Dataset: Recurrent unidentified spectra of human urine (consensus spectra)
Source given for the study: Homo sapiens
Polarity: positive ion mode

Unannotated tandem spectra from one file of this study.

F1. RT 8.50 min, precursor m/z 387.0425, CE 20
VERY STRONG (>50%):
217.0386
STRONG (20-50%):
235.0492
MEDIUM (5-20%):
199.0280 296.9955 225.0172 211.0960
WEAK (<5%):
307.0855 315.0061 387.0441 284.0499 182.0112 231.0543 240.0545 193.1225 305.0118 211.1311 322.9852 304.9747

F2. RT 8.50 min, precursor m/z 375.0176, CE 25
VERY STRONG (>50%):
253.0387
STRONG (20-50%):
332.9957 271.0493
MEDIUM (5-20%):
235.0282 295.0609 314.9852 351.0063 217.0386 181.0862 272.0093
WEAK (<5%):
182.0897 313.0713 199.0967 199.0280 375.0179 267.0543

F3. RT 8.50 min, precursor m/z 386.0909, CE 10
VERY STRONG (>50%):
386.0907
WEAK (<5%):
306.1338 210.1125

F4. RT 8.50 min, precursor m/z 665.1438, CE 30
VERY STRONG (>50%):
259.0754
STRONG (20-50%):
344.1283 277.0860 321.0759
MEDIUM (5-20%):
401.0328 303.0652
WEAK (<5%):
479.1967 395.1278 377.1174 339.0864 282.9908 327.1020 345.1120 567.1764 461.1861 462.1694 523.1861 260.0783

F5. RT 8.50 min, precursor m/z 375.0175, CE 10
VERY STRONG (>50%):
375.0176
STRONG (20-50%):
332.9956 295.0605
MEDIUM (5-20%):
314.9850 351.0062 181.0863 313.0713
WEAK (<5%):
182.0895 351.9659 295.0260 199.0967 284.0917 253.0383 296.0508 235.0298

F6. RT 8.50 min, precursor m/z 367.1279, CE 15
VERY STRONG (>50%):
321.1223
WEAK (<5%):
191.0701 302.9839

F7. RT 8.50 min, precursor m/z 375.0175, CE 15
VERY STRONG (>50%):
332.9956
STRONG (20-50%):
375.0179 295.0605 314.9850
MEDIUM (5-20%):
351.0061 253.0386 313.0712 181.0863 271.0492 182.0896
WEAK (<5%):
199.0965 295.0265 351.9665 235.0286 217.0383 272.0093 347.0107 296.0509

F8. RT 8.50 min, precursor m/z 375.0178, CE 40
VERY STRONG (>50%):
253.0388
STRONG (20-50%):
271.0494
MEDIUM (5-20%):
235.0282
WEAK (<5%):
217.0387 199.0278 238.0152 193.0174 211.0279 267.0546 253.9988 272.0091 254.0426 235.0490 290.9849

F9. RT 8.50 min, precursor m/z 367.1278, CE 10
VERY STRONG (>50%):
321.1221
MEDIUM (5-20%):
367.1283
WEAK (<5%):
191.0701

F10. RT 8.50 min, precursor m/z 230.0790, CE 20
VERY STRONG (>50%):
230.0796
MEDIUM (5-20%):
163.0281 207.0542 189.0438 202.0102 140.0166 182.1006 202.0969 159.9880
WEAK (<5%):
212.1282 192.9109 119.0016 145.0173 158.9880 137.0598 206.9741 182.0272 206.9955

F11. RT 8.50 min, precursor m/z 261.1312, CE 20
VERY STRONG (>50%):
261.1312
WEAK (<5%):
256.0496

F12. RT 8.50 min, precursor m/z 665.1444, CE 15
VERY STRONG (>50%):
567.1769
STRONG (20-50%):
401.0333
WEAK (<5%):
523.1878 419.0441 287.1002 479.1987 265.1184 665.1426

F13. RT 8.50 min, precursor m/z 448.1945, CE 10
VERY STRONG (>50%):
448.1943

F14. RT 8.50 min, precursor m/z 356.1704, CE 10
VERY STRONG (>50%):
356.1703
WEAK (<5%):
180.1017 333.9908 251.0913 180.0651

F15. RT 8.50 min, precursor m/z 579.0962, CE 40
VERY STRONG (>50%):
259.0757
STRONG (20-50%):
277.0863
MEDIUM (5-20%):
260.0596 206.0491 188.0386
WEAK (<5%):
218.0491 116.0022 134.0127 224.0598 253.0386 242.0491 278.0702 248.0599 230.0490 275.0706 97.9915 130.0501 321.0758

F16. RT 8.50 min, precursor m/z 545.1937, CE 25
VERY STRONG (>50%):
114.0666
STRONG (20-50%):
259.0760 181.0977
MEDIUM (5-20%):
432.1343 177.0551 545.1925 277.0865 271.1319 279.1458 321.0761
WEAK (<5%):
483.1928 322.1082 340.1189 275.0479 277.0485 303.0668 260.0605 260.0791

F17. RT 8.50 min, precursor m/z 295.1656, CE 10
VERY STRONG (>50%):
295.1655
WEAK (<5%):
231.1131

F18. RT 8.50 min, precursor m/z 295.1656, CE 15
VERY STRONG (>50%):
295.1655
WEAK (<5%):
231.1131

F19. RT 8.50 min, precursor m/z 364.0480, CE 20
VERY STRONG (>50%):
341.0306 300.0039
STRONG (20-50%):
326.0072 341.0652 256.0143 238.0034 274.0399 323.0196 279.0299 281.9935 318.0143
MEDIUM (5-20%):
359.0763 307.9966 299.0438 279.0467 317.0547 340.9443 260.0786

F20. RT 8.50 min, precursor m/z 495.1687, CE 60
VERY STRONG (>50%):
261.1309 319.1363

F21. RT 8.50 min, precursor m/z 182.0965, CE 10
VERY STRONG (>50%):
182.0964
WEAK (<5%):
107.0494 167.0732 158.9882

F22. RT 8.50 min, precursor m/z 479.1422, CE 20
VERY STRONG (>50%):
479.1405
STRONG (20-50%):
303.1093 259.0760 344.1286
MEDIUM (5-20%):
277.0863 321.0766
WEAK (<5%):
363.0868 303.0667 462.1705 277.0489 395.1279 285.1243 321.0391 285.0981 274.0406 327.1027 275.0482 377.1177

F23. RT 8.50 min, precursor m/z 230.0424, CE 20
VERY STRONG (>50%):
230.0423
STRONG (20-50%):
208.0055 181.0968 206.9976
MEDIUM (5-20%):
184.0965 137.0591 114.0655 179.0025 117.0844
WEAK (<5%):
188.0129 105.0327 212.0914 185.0956 184.0283 70.0643 226.0162 142.0071 182.1002

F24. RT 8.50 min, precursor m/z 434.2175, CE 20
VERY STRONG (>50%):
434.2177
MEDIUM (5-20%):
258.1855

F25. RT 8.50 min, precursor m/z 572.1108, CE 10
VERY STRONG (>50%):
572.1108
MEDIUM (5-20%):
396.0778 430.0469 198.0560
WEAK (<5%):
412.0362 374.0280 445.9812 310.9892 397.0805 375.0339 375.0593 247.9596 428.0084 445.0116 421.0412 446.0165 199.0595

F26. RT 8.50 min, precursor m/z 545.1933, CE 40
VERY STRONG (>50%):
114.0664
STRONG (20-50%):
181.0974 259.0757 271.1320
MEDIUM (5-20%):
277.0862 177.0549 270.1242 206.0491 260.0601
WEAK (<5%):
322.1084 218.0491 432.1351 116.0021 234.0217 163.0868 340.1183 188.0389 275.0485

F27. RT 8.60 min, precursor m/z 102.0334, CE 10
VERY STRONG (>50%):
61.0399
STRONG (20-50%):
56.9651
MEDIUM (5-20%):
79.0178 88.0229
WEAK (<5%):
70.0127 60.0447 59.0607 85.0282

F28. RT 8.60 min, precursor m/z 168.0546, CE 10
VERY STRONG (>50%):
168.0545
MEDIUM (5-20%):
139.0517
WEAK (<5%):
165.0479 126.0440 146.0414 148.0571 155.0466 144.9616 139.9824 135.0080

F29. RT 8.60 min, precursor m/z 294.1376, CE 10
VERY STRONG (>50%):
94.0324 294.1353
STRONG (20-50%):
77.0058
MEDIUM (5-20%):
251.8992 271.0486 265.9262 88.0395 269.9099 248.0926 289.0602 247.9155
WEAK (<5%):
270.8695 288.8802 250.0278 252.9732 277.0491 178.2250 233.8889

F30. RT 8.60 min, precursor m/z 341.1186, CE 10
VERY STRONG (>50%):
341.1185
WEAK (<5%):
321.1128 165.0549 323.1024 298.1581

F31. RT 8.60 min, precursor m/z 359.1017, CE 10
VERY STRONG (>50%):
359.1015
MEDIUM (5-20%):
183.1131
WEAK (<5%):
330.9918 336.0363 318.0268 217.0388 341.0269 316.9634 300.1877 250.9399 98.0075 177.9418 199.0289 298.9307 301.7414 183.0999 106.0115 140.9975

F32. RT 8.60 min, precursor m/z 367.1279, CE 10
VERY STRONG (>50%):
321.1227
MEDIUM (5-20%):
367.1281
WEAK (<5%):
302.9863 191.0322 321.0381 178.2248 329.2002 199.0210 105.0381 174.1126 277.0475 191.0713 82.0383

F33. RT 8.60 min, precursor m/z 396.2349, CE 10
VERY STRONG (>50%):
114.0665
MEDIUM (5-20%):
396.2352
WEAK (<5%):
283.1765 332.9955 220.0971 355.0147

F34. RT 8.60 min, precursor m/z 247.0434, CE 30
VERY STRONG (>50%):
84.9588 163.0022 90.9707 183.0447 91.0534
STRONG (20-50%):
135.0071 224.0004 177.9667 114.9708 138.9803 195.9772 72.9600 56.9638 82.0016 179.0025 102.9694 84.0435 144.9914

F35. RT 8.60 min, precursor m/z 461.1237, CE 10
VERY STRONG (>50%):
461.1223
WEAK (<5%):
452.4614 324.8796 415.0845 61.0922 316.2841 167.1574 72.9198 381.2017 385.0748 106.0010 53.9840 378.4076 436.1251 454.3090 69.9031 107.1369

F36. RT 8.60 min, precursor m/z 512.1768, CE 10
VERY STRONG (>50%):
512.1761
STRONG (20-50%):
336.1442
MEDIUM (5-20%):
433.0135
WEAK (<5%):
342.9650 323.9953 289.1263 322.9973 395.1647 255.7822 146.0037 229.1554 296.1027 262.0120 355.1960 119.0231 194.0367 232.9850 247.2383

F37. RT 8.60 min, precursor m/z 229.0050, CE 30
VERY STRONG (>50%):
158.9881
MEDIUM (5-20%):
201.0101 182.9996 140.9775 70.0653 137.0597 168.9725 186.9830
WEAK (<5%):
200.9186 181.0974 115.9821 169.0651 201.0914 133.0648 105.0698 197.0597 183.0919 201.0547

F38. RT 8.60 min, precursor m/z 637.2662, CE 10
VERY STRONG (>50%):
341.1184
MEDIUM (5-20%):
319.1360
WEAK (<5%):
538.5647 202.0330 590.1395 126.8288 267.1480 358.9031 229.1074 309.8521 202.0435 263.0406 521.4352

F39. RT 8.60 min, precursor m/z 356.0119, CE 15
VERY STRONG (>50%):
332.9958
STRONG (20-50%):
253.0389
MEDIUM (5-20%):
314.9851 351.0063 271.0493 164.0428 163.0395
WEAK (<5%):
235.0286 180.1021 177.0547 180.0655 315.0341 338.0900 74.0966 356.0117 341.0606 276.0532 273.0076

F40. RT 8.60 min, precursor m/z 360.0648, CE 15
VERY STRONG (>50%):
275.0482 293.0588
MEDIUM (5-20%):
223.0949 185.0813 278.0466 234.0215 276.0515
WEAK (<5%):
184.0372 184.0968 316.0516 314.1976 336.8950 342.1352 114.8408 286.1909 178.2141 225.8439 256.9039

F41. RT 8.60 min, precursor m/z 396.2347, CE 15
VERY STRONG (>50%):
114.0665
WEAK (<5%):
220.0966 332.9956 378.0644 221.0800 166.0866 256.0501 352.0864 238.0388 354.9777 283.1749 167.1071 185.1172 370.0962 231.0613 350.0685 378.1279 202.0870

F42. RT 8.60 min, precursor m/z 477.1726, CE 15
VERY STRONG (>50%):
223.0970
MEDIUM (5-20%):
454.9772 241.1075
WEAK (<5%):
472.9874 459.0855 436.9655 290.0348 61.0397 308.0453 381.1201 157.9509 337.8672 163.8815 188.8212 73.0221 334.1548 133.0223 114.0103

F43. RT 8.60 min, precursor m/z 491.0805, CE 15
VERY STRONG (>50%):
491.0803 321.0763
MEDIUM (5-20%):
303.0659 259.0758 339.0868 177.0550
WEAK (<5%):
277.0862 373.0387 352.9993 401.0324 273.0428 305.0118 327.0335 370.0268 304.0168 287.0020 383.0253 474.0552

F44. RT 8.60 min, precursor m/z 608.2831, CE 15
VERY STRONG (>50%):
608.2825
MEDIUM (5-20%):
178.2265 432.2489 433.7365 268.2338 267.1789 114.0663
WEAK (<5%):
290.8461 606.6131 90.1160 539.7612 296.7323 432.3324 320.6880 86.9211 338.7423 63.9024 107.0257

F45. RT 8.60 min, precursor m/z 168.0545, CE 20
VERY STRONG (>50%):
139.0519
STRONG (20-50%):
168.0546 126.0440
MEDIUM (5-20%):
146.0415 117.0388 148.0572 104.0310 113.0362
WEAK (<5%):
163.0281 133.0336 139.9825 84.9600 155.0468 138.0666 130.0465 116.9666 56.9650 91.0231

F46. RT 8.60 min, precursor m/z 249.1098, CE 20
VERY STRONG (>50%):
249.1101
MEDIUM (5-20%):
193.1223 205.0160 226.0188
WEAK (<5%):
178.2248 130.0500 179.0011 231.1134 203.1069 231.0651 231.1015 161.0965 207.1012 179.9950 189.0910 131.0531 208.0063 203.0713

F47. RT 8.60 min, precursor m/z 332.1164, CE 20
VERY STRONG (>50%):
177.0548 332.1161 308.9002
STRONG (20-50%):
257.0118
MEDIUM (5-20%):
314.1057 309.0774 283.0638 326.9110 285.8815 309.9014 178.2269 315.1467 266.9112 215.1391
WEAK (<5%):
309.0032 139.8255 156.0654 175.8148

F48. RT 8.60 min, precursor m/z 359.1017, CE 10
VERY STRONG (>50%):
359.1015
WEAK (<5%):
217.0385 183.1126 199.0291 235.0488

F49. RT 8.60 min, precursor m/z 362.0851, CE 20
VERY STRONG (>50%):
186.0528
STRONG (20-50%):
362.0862
MEDIUM (5-20%):
174.9916 198.0587
WEAK (<5%):
173.9953 193.0020 165.0661 178.2270 329.1377 199.0216 204.0327 192.0070 302.9741 93.0699 239.0121 114.0664 264.0200 165.0910

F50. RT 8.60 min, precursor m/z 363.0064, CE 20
VERY STRONG (>50%):
174.9917 193.0022
STRONG (20-50%):
259.0759 278.0465
MEDIUM (5-20%):
239.0121 277.0869 223.0173 302.9746 297.1816 131.9855 309.1820 187.0369 241.0283 169.1229
WEAK (<5%):
187.0561 321.0763 196.0060 186.0527

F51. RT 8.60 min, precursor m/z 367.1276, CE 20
VERY STRONG (>50%):
321.1228
MEDIUM (5-20%):
277.0464 178.2254
WEAK (<5%):
277.0972 191.0707 321.1448 322.0344 266.8108 190.0863 212.8416 165.0957 321.0372 135.8460 104.1299 276.0175

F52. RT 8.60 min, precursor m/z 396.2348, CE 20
VERY STRONG (>50%):
114.0665
MEDIUM (5-20%):
220.0970
WEAK (<5%):
238.0390 281.1143 256.0493 370.0971 221.0801 332.9965 378.0637 220.0671 220.1340 167.1070 350.0700 217.0385 235.1076 350.1355 221.0918 219.0637

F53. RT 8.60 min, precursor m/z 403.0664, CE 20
VERY STRONG (>50%):
227.0292
MEDIUM (5-20%):
165.0547 403.0687 227.1261 221.0037 343.1063 185.0809 315.1121
WEAK (<5%):
178.2280 251.0424 217.0349 129.0183 287.1169 157.0130 375.0206 245.1067 259.1537 209.1181

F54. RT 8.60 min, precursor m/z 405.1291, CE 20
VERY STRONG (>50%):
229.0968 405.1310
STRONG (20-50%):
229.0471
MEDIUM (5-20%):
211.0867 193.0853 194.0891
WEAK (<5%):
217.0919 225.1118 345.1545 313.6848 387.1193 217.0697 254.0341 176.0784 71.0855 211.0971 121.0282 229.1329

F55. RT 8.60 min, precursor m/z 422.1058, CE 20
VERY STRONG (>50%):
246.0738
STRONG (20-50%):
422.1060
MEDIUM (5-20%):
246.1122 381.0260
WEAK (<5%):
268.9244 357.8333 306.0883 377.0152 96.9892 228.1005 150.0856 409.4716 333.4000 314.9902 187.8204 107.0011 101.1221

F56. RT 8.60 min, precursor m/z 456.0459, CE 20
VERY STRONG (>50%):
415.0177
MEDIUM (5-20%):
335.0069 353.0168 433.0275 299.0064 397.0074
WEAK (<5%):
327.0014 311.0075 286.1398 256.9958 416.0152 250.9702 178.2250 274.0240 165.0547 355.0331 337.0237 125.9259

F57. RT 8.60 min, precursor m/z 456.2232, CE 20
VERY STRONG (>50%):
58.0653 456.2235
WEAK (<5%):
280.1908 286.1397 191.0166 178.2289 280.1187 438.2137 342.9652 199.0222 242.9692 280.0617 320.9984 92.9616 280.1680 415.0190 199.7750 440.7253

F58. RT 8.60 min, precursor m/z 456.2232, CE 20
VERY STRONG (>50%):
58.0653 456.2231
MEDIUM (5-20%):
415.0178 280.1911
WEAK (<5%):
280.0122 286.1406 280.0647 280.1172 416.0152 414.9466 437.4946 438.2108 73.9236 260.1404 250.0488 280.7466 354.0159 378.1246

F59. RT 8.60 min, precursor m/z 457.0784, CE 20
VERY STRONG (>50%):
416.0166 233.0086 299.0919 275.0194
STRONG (20-50%):
255.1023 341.1023 214.9978 187.0029
MEDIUM (5-20%):
237.0915 281.0821 354.0161 205.0135 336.0056 293.0306 300.0045 318.0149 317.1028 273.1130

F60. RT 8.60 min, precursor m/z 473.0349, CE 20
VERY STRONG (>50%):
353.0374 335.0267 296.0226
STRONG (20-50%):
371.0471
MEDIUM (5-20%):
295.0244 262.9904 375.9801 297.0202 244.9796 243.9955 178.2246 285.0257 404.1122
WEAK (<5%):
382.3116 328.9276 252.8285 221.8720 175.2108
